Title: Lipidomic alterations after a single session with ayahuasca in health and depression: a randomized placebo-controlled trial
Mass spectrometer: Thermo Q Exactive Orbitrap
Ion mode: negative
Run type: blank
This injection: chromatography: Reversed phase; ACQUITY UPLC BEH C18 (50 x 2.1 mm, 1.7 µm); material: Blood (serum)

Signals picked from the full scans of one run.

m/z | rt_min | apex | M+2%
475.255 | 9.73 | 1.2e5 | -
155.108 | 9.73 | 9.9e4 | -
766.343 | 9.73 | 9.1e4 | -
893.612 | 9.73 | 8.1e4 | -
315.181 | 9.73 | 7.9e4 | -
216.989 | 9.74 | 1.6e5 | -
221.999 | 9.74 | 1.0e5 | -
287.114 | 9.75 | 8.6e4 | -
603.307 | 9.76 | 1.5e5 | -
225.113 | 9.76 | 1.3e5 | -
285.271 | 9.76 | 9.7e4 | -
387.330 | 9.76 | 8.9e4 | -
194.989 | 9.77 | 1.0e5 | -
159.103 | 9.77 | 1.0e5 | -
141.092 | 9.77 | 8.9e4 | -
141.011 | 9.79 | 2.2e5 | -
457.999 | 9.79 | 1.9e5 | -
303.145 | 9.79 | 1.5e5 | -
677.290 | 9.79 | 1.2e5 | -
203.983 | 9.79 | 1.1e5 | -
346.879 | 9.79 | 1.1e5 | -
459.260 | 9.79 | 1.0e5 | -
209.067 | 9.79 | 9.6e4 | -
361.187 | 9.79 | 9.5e4 | -
276.931 | 9.80 | 1.3e5 | -
229.108 | 9.80 | 1.3e5 | -
148.970 | 9.80 | 1.2e5 | -
327.254 | 9.80 | 1.2e5 | -
347.171 | 9.80 | 9.9e4 | -
303.181 | 9.80 | 6.4e4 | -
285.207 | 9.81 | 1.1e5 | -
742.299 | 9.81 | 1.0e5 | -
257.103 | 9.82 | 1.9e5 | -
550.529 | 9.82 | 1.8e5 | -
471.293 | 9.82 | 1.7e5 | -
216.920 | 9.82 | 1.5e5 | -
681.302 | 9.82 | 1.5e5 | -
317.197 | 9.82 | 1.2e5 | -
359.208 | 9.82 | 1.0e5 | -
278.001 | 9.83 | 1.2e5 | -
341.196 | 9.83 | 9.8e4 | -
429.249 | 9.83 | 9.4e4 | -
301.166 | 9.83 | 8.0e4 | -
733.550 | 9.85 | 2.0e5 | -
371.171 | 9.85 | 1.3e5 | -
241.181 | 9.85 | 9.0e4 | -
188.035 | 9.85 | 7.6e4 | -
490.250 | 9.86 | 1.0e5 | -
226.145 | 9.86 | 9.5e4 | -
139.077 | 9.86 | 8.1e4 | -
375.894 | 9.86 | 7.5e4 | -
271.191 | 9.86 | 7.4e4 | -
495.342 | 9.87 | 1.6e5 | -
331.176 | 9.87 | 1.4e5 | -
375.166 | 9.87 | 1.1e5 | -
126.987 | 9.87 | 8.8e4 | -
558.302 | 9.88 | 1.3e5 | -
169.017 | 9.88 | 1.1e5 | -
433.208 | 9.88 | 9.8e4 | -
371.208 | 9.88 | 8.2e4 | -
305.161 | 9.88 | 8.2e4 | -
289.129 | 9.88 | 7.6e4 | -
403.197 | 9.89 | 1.4e5 | -
229.144 | 9.89 | 9.7e4 | -
355.978 | 9.89 | 9.6e4 | -
217.017 | 9.91 | 1.5e5 | -
173.082 | 9.91 | 1.2e5 | -
270.252 | 9.91 | 1.2e5 | -
215.129 | 9.91 | 1.2e5 | -
338.913 | 9.91 | 9.4e4 | -
224.023 | 9.91 | 9.3e4 | -
257.240 | 9.92 | 1.2e5 | -
118.041 | 9.92 | 1.0e5 | -
419.228 | 9.92 | 9.3e4 | -
698.329 | 9.93 | 1.3e5 | -
141.024 | 9.93 | 1.2e5 | -
275.026 | 9.93 | 1.1e5 | -
353.342 | 9.94 | 2.2e5 | -
248.080 | 9.94 | 1.3e5 | -
301.011 | 9.94 | 1.1e5 | -
361.012 | 9.94 | 1.1e5 | -
231.087 | 9.94 | 1.0e5 | -
378.985 | 9.94 | 9.6e4 | -
645.553 | 9.96 | 2.5e5 | -
467.286 | 9.96 | 2.0e5 | -
239.129 | 9.96 | 1.8e5 | -
387.330 | 9.96 | 1.4e5 | -
171.020 | 9.96 | 1.1e5 | -
245.103 | 9.96 | 1.1e5 | -
225.113 | 9.97 | 1.3e5 | -
162.020 | 9.97 | 1.2e5 | -
778.587 | 9.97 | 1.2e5 | -
301.129 | 9.97 | 1.1e5 | -
145.087 | 9.97 | 9.4e4 | -
173.118 | 9.98 | 1.6e5 | -
180.067 | 9.98 | 1.5e5 | -
249.150 | 9.98 | 1.3e5 | -
461.240 | 9.98 | 1.1e5 | -
842.583 | 9.99 | 2.1e5 | -
653.583 | 9.99 | 1.9e5 | -
825.308 | 9.99 | 1.1e5 | -
574.966 | 10.00 | 1.1e5 | -
512.328 | 10.01 | 1.6e5 | -
279.039 | 10.01 | 1.4e5 | -
243.160 | 10.01 | 1.1e5 | -
562.289 | 10.03 | 1.4e5 | -
209.969 | 10.03 | 1.4e5 | -
149.009 | 10.03 | 1.4e5 | -
429.212 | 10.03 | 1.2e5 | -
327.254 | 10.04 | 1.3e5 | -
346.879 | 10.04 | 1.2e5 | -
361.012 | 10.04 | 9.6e4 | -
264.946 | 10.05 | 9.2e4 | -
866.592 | 10.06 | 1.3e5 | -
509.316 | 10.06 | 1.3e5 | -
359.208 | 10.06 | 1.2e5 | -
255.124 | 10.06 | 1.2e5 | -
285.207 | 10.06 | 1.0e5 | -
157.051 | 10.08 | 1.4e5 | -
363.203 | 10.08 | 9.7e4 | -
202.997 | 10.09 | 2.0e5 | -
155.108 | 10.09 | 1.3e5 | -
619.567 | 10.09 | 1.3e5 | -
141.092 | 10.09 | 1.2e5 | -
127.076 | 10.09 | 1.2e5 | -
431.030 | 10.10 | 1.6e5 | -
201.077 | 10.10 | 1.3e5 | -
301.166 | 10.10 | 1.3e5 | -
686.569 | 10.11 | 1.5e5 | -
465.573 | 10.11 | 1.2e5 | -
229.144 | 10.12 | 1.3e5 | -
329.161 | 10.14 | 2.1e5 | -
375.166 | 10.14 | 1.4e5 | -
270.252 | 10.14 | 1.3e5 | -
347.171 | 10.14 | 1.2e5 | -
537.014 | 10.14 | 9.0e4 | -
217.108 | 10.15 | 2.4e5 | -
621.583 | 10.15 | 1.9e5 | -
279.039 | 10.15 | 1.8e5 | -
363.043 | 10.15 | 1.5e5 | -
353.929 | 10.15 | 1.4e5 | -
204.027 | 10.15 | 1.0e5 | -
761.598 | 10.17 | 2.6e5 | -
854.593 | 10.17 | 2.0e5 | -
853.590 | 10.17 | 1.7e5 | -
804.263 | 10.17 | 1.4e5 | -
169.017 | 10.17 | 1.2e5 | -
744.296 | 10.18 | 1.7e5 | -
333.156 | 10.18 | 1.5e5 | -
241.145 | 10.18 | 1.5e5 | -
375.203 | 10.18 | 1.4e5 | -
441.018 | 10.18 | 1.4e5 | -
173.118 | 10.18 | 1.1e5 | -
242.176 | 10.20 | 1.7e5 | -
467.333 | 10.20 | 1.6e5 | -
711.343 | 10.20 | 1.5e5 | -
449.098 | 10.21 | 2.5e5 | -
343.176 | 10.21 | 2.1e5 | -
378.985 | 10.21 | 1.8e5 | -
389.182 | 10.21 | 1.7e5 | -
194.928 | 10.21 | 1.4e5 | -
825.308 | 10.21 | 1.4e5 | -
563.283 | 10.22 | 2.3e5 | -
135.045 | 10.22 | 1.8e5 | -
229.045 | 10.22 | 1.3e5 | -
354.014 | 10.23 | 2.0e5 | -
201.077 | 10.23 | 1.5e5 | -
285.207 | 10.23 | 1.3e5 | -
345.192 | 10.23 | 1.2e5 | -
510.356 | 10.24 | 3.1e5 | -
407.282 | 10.24 | 2.1e5 | -
465.431 | 10.24 | 1.6e5 | -
387.330 | 10.24 | 1.6e5 | -
409.405 | 10.26 | 2.7e5 | -
211.134 | 10.26 | 1.9e5 | -
378.059 | 10.27 | 2.2e5 | -
677.290 | 10.27 | 1.8e5 | -
837.327 | 10.27 | 1.8e5 | -
665.610 | 10.27 | 1.7e5 | -
259.119 | 10.27 | 1.7e5 | -
769.367 | 10.27 | 1.6e5 | -
209.067 | 10.27 | 1.5e5 | -
156.005 | 10.27 | 1.5e5 | -
101.061 | 10.28 | 2.2e5 | -
492.962 | 10.28 | 2.1e5 | -
178.978 | 10.28 | 1.7e5 | -
217.017 | 10.28 | 1.5e5 | -
431.229 | 10.29 | 2.1e5 | -
389.291 | 10.29 | 1.7e5 | -
345.156 | 10.30 | 1.9e5 | -
512.856 | 10.30 | 1.7e5 | -
819.313 | 10.32 | 1.9e5 | -
689.309 | 10.32 | 1.8e5 | -
537.292 | 10.32 | 1.8e5 | -
375.166 | 10.32 | 1.7e5 | -
314.916 | 10.33 | 3.2e5 | -
202.030 | 10.33 | 2.4e5 | -
430.836 | 10.33 | 1.9e5 | -
421.300 | 10.33 | 1.7e5 | -
854.591 | 10.33 | 1.7e5 | -
283.192 | 10.33 | 1.5e5 | -
465.431 | 10.34 | 2.5e5 | -
431.030 | 10.34 | 2.4e5 | -
200.945 | 10.34 | 2.4e5 | -
351.221 | 10.34 | 2.3e5 | -
211.134 | 10.34 | 1.7e5 | -
224.993 | 10.34 | 1.5e5 | -
536.389 | 10.35 | 1.8e5 | -
314.873 | 10.35 | 1.6e5 | -
298.157 | 10.35 | 1.6e5 | -
415.887 | 10.36 | 2.4e5 | -
619.350 | 10.36 | 2.3e5 | -
252.979 | 10.36 | 2.2e5 | -
393.268 | 10.36 | 2.1e5 | -
146.025 | 10.36 | 1.8e5 | -
301.166 | 10.36 | 1.5e5 | -
973.786 | 10.38 | 2.7e5 | -
313.165 | 10.38 | 2.2e5 | -
183.033 | 10.38 | 2.2e5 | -
257.140 | 10.38 | 2.2e5 | -
547.261 | 10.38 | 1.9e5 | -
350.948 | 10.38 | 1.9e5 | -
168.020 | 10.38 | 1.8e5 | -
364.889 | 10.39 | 3.1e5 | -
415.234 | 10.39 | 2.4e5 | -
437.277 | 10.39 | 2.4e5 | -
306.027 | 10.39 | 2.2e5 | -
402.000 | 10.39 | 2.2e5 | -
113.061 | 10.39 | 2.0e5 | -
568.795 | 10.39 | 1.8e5 | -
155.108 | 10.39 | 1.4e5 | -
442.980 | 10.40 | 3.4e5 | -
766.342 | 10.40 | 2.7e5 | -
259.155 | 10.40 | 2.4e5 | -
357.192 | 10.40 | 2.2e5 | -
227.165 | 10.40 | 2.2e5 | -
438.968 | 10.40 | 2.1e5 | -
478.986 | 10.41 | 2.3e5 | -
257.103 | 10.41 | 2.1e5 | -
194.989 | 10.41 | 1.9e5 | -
968.825 | 10.42 | 3.3e5 | -
449.098 | 10.42 | 2.2e5 | -
492.962 | 10.42 | 1.9e5 | -
343.176 | 10.42 | 1.9e5 | -
713.301 | 10.44 | 3.0e5 | -
557.300 | 10.44 | 2.7e5 | -
661.614 | 10.44 | 2.6e5 | -
195.933 | 10.44 | 2.1e5 | -
825.308 | 10.44 | 2.1e5 | -
327.181 | 10.45 | 2.6e5 | -
287.912 | 10.45 | 2.4e5 | -
512.856 | 10.45 | 2.3e5 | -
172.143 | 10.45 | 2.2e5 | -
216.004 | 10.45 | 2.1e5 | -
362.982 | 10.45 | 2.1e5 | -
389.291 | 10.45 | 1.8e5 | -
350.850 | 10.46 | 3.4e5 | -
418.955 | 10.46 | 3.0e5 | -
819.313 | 10.46 | 3.0e5 | -
695.631 | 10.46 | 2.7e5 | -
141.062 | 10.46 | 2.3e5 | -
198.976 | 10.46 | 2.2e5 | -
185.118 | 10.46 | 2.1e5 | -
487.291 | 10.46 | 2.0e5 | -
441.019 | 10.46 | 1.8e5 | -
178.943 | 10.46 | 1.6e5 | -
334.993 | 10.47 | 3.0e5 | -
464.016 | 10.47 | 2.5e5 | -
632.844 | 10.47 | 2.5e5 | -
521.278 | 10.47 | 2.0e5 | -
217.108 | 10.47 | 1.7e5 | -
621.208 | 10.48 | 3.3e5 | -
275.971 | 10.48 | 2.2e5 | -
595.277 | 10.48 | 1.8e5 | -
496.891 | 10.49 | 3.4e5 | -
459.328 | 10.49 | 3.1e5 | -
661.526 | 10.49 | 2.7e5 | -
373.011 | 10.49 | 2.5e5 | -
534.821 | 10.49 | 2.4e5 | -
621.002 | 10.49 | 2.3e5 | -
711.342 | 10.51 | 3.1e5 | -
297.280 | 10.51 | 2.8e5 | -
320.997 | 10.51 | 2.7e5 | -
304.964 | 10.51 | 2.6e5 | -
562.289 | 10.51 | 2.4e5 | -
545.282 | 10.51 | 2.4e5 | -
604.253 | 10.51 | 2.3e5 | -
275.026 | 10.51 | 2.2e5 | -
717.339 | 10.51 | 1.9e5 | -
371.171 | 10.51 | 1.8e5 | -
290.884 | 10.52 | 3.4e5 | -
663.630 | 10.52 | 3.4e5 | -
597.218 | 10.52 | 2.7e5 | -
287.045 | 10.52 | 2.6e5 | -
550.840 | 10.53 | 3.3e5 | -
762.600 | 10.53 | 3.0e5 | -
156.998 | 10.53 | 2.9e5 | -
332.884 | 10.53 | 2.8e5 | -
619.350 | 10.53 | 2.7e5 | -
547.262 | 10.53 | 2.7e5 | -
333.156 | 10.53 | 2.4e5 | -
217.088 | 10.53 | 2.4e5 | -
242.221 | 10.53 | 2.4e5 | -
259.119 | 10.53 | 2.2e5 | -
269.013 | 10.53 | 2.0e5 | -
469.311 | 10.53 | 1.9e5 | -
124.848 | 10.53 | 1.8e5 | -
338.914 | 10.54 | 3.3e5 | -
563.279 | 10.54 | 3.1e5 | -
733.567 | 10.54 | 2.7e5 | -
316.925 | 10.54 | 2.4e5 | -
157.051 | 10.54 | 2.2e5 | -
276.959 | 10.55 | 2.9e5 | -
561.453 | 10.55 | 2.7e5 | -
585.332 | 10.55 | 2.6e5 | -
639.264 | 10.55 | 2.4e5 | -
397.931 | 10.55 | 2.4e5 | -
727.283 | 10.55 | 1.9e5 | -
445.258 | 10.57 | 3.4e5 | -
224.023 | 10.57 | 3.1e5 | -
471.282 | 10.57 | 2.8e5 | -
697.328 | 10.57 | 2.8e5 | -
314.874 | 10.57 | 2.6e5 | -
216.918 | 10.57 | 2.5e5 | -
416.942 | 10.57 | 2.0e5 | -
378.985 | 10.58 | 2.7e5 | -
707.656 | 10.58 | 2.6e5 | -
268.902 | 10.58 | 2.3e5 | -
257.103 | 10.58 | 2.2e5 | -
285.026 | 10.59 | 3.4e5 | -
242.176 | 10.59 | 2.4e5 | -
341.196 | 10.59 | 2.0e5 | -
512.856 | 10.59 | 1.8e5 | -
407.283 | 10.60 | 2.9e5 | -
151.040 | 10.60 | 2.2e5 | -
670.575 | 10.61 | 3.3e5 | -
216.004 | 10.61 | 3.1e5 | -
375.294 | 10.61 | 2.8e5 | -
675.349 | 10.61 | 2.7e5 | -
202.030 | 10.61 | 2.6e5 | -
360.017 | 10.61 | 2.5e5 | -
140.972 | 10.61 | 2.5e5 | -
524.982 | 10.62 | 1.6e5 | -
572.877 | 10.64 | 3.3e5 | -
556.857 | 10.64 | 3.2e5 | -
507.478 | 10.64 | 3.0e5 | -
328.885 | 10.64 | 2.7e5 | -
319.034 | 10.64 | 2.0e5 | -
510.355 | 10.64 | 2.0e5 | -
497.315 | 10.64 | 1.9e5 | -
608.454 | 10.65 | 3.4e5 | -
545.458 | 10.65 | 3.2e5 | -
211.134 | 10.65 | 2.2e5 | -
709.346 | 10.65 | 2.1e5 | -
416.976 | 10.66 | 3.2e5 | -
202.997 | 10.66 | 3.1e5 | -
510.919 | 10.66 | 3.0e5 | -
592.922 | 10.66 | 2.8e5 | -
469.311 | 10.66 | 2.5e5 | -
713.302 | 10.66 | 2.5e5 | -
209.934 | 10.66 | 2.4e5 | -
478.985 | 10.66 | 2.2e5 | -
301.166 | 10.66 | 2.1e5 | -
371.171 | 10.66 | 1.9e5 | -
437.026 | 10.67 | 2.9e5 | -
643.555 | 10.67 | 2.8e5 | -
769.367 | 10.67 | 2.8e5 | -
703.661 | 10.67 | 2.5e5 | -
418.955 | 10.67 | 2.4e5 | -
287.045 | 10.67 | 2.3e5 | -
807.334 | 10.67 | 2.1e5 | -
156.944 | 10.68 | 3.4e5 | -
372.886 | 10.68 | 3.1e5 | -
492.962 | 10.68 | 2.9e5 | -
495.336 | 10.68 | 2.6e5 | -
327.254 | 10.68 | 2.3e5 | -
686.569 | 10.68 | 2.1e5 | -
473.277 | 10.68 | 1.9e5 | -
331.176 | 10.70 | 2.6e5 | -
217.017 | 10.70 | 2.5e5 | -
491.245 | 10.70 | 2.4e5 | -
402.001 | 10.70 | 2.4e5 | -
447.333 | 10.70 | 2.4e5 | -
396.876 | 10.71 | 3.0e5 | -
199.134 | 10.71 | 1.9e5 | -
612.367 | 10.72 | 3.2e5 | -
317.197 | 10.72 | 2.5e5 | -
328.959 | 10.73 | 3.4e5 | -
484.313 | 10.73 | 3.3e5 | -
689.309 | 10.73 | 2.2e5 | -
141.024 | 10.73 | 2.1e5 | -
178.943 | 10.73 | 1.9e5 | -
198.976 | 10.74 | 2.7e5 | -
371.208 | 10.74 | 2.4e5 | -
150.002 | 10.74 | 2.4e5 | -
759.349 | 10.74 | 2.2e5 | -
567.379 | 10.75 | 3.4e5 | -
876.303 | 10.75 | 3.4e5 | -
585.332 | 10.75 | 3.1e5 | -
216.004 | 10.75 | 2.9e5 | -
